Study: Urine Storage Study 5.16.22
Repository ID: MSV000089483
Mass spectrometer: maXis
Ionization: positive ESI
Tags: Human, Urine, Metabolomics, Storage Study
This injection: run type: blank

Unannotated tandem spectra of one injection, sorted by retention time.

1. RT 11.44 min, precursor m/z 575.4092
123.039 63
181.083 74
209.074 82
253.138 56
255.119 82
573.299 55
575.406 999

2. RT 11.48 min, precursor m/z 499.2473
109.062 631
123.042 770
197.072 902
223.091 590
237.109 999
251.091 576
253.101 798
267.119 770
295.148 624
497.237 603

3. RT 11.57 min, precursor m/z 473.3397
123.038 101
181.081 56
209.075 78
211.090 87
237.109 85
471.252 54
471.326 79
473.343 999

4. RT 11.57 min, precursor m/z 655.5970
123.040 75
193.082 42
195.099 53
197.078 35
235.129 34
653.596 37
655.597 999

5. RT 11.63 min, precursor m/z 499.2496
89.059 429
179.066 948
181.080 999
209.078 655
235.127 485
237.109 576
267.121 440

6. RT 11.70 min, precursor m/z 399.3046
109.061 53
121.061 110
137.056 57
165.089 99
195.098 54
197.078 62
399.305 999

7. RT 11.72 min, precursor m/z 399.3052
121.062 113
123.038 66
133.087 66
139.074 68
181.081 68
193.080 76
237.106 63
271.151 74
323.146 50
399.308 999

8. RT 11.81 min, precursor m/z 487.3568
133.080 28
209.078 29
269.128 30
487.358 999

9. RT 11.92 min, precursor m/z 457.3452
137.056 79
163.073 50
179.066 52
181.079 71
183.058 56
197.075 98
225.072 57
457.345 999

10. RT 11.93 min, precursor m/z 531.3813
123.041 38
181.080 38
197.070 42
211.094 40
228.232 95
321.158 35
529.312 40
529.420 46
531.383 999

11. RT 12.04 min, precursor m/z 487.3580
181.083 51
195.098 29
277.212 30
281.095 33
283.109 32
485.286 51
485.356 61
487.358 999
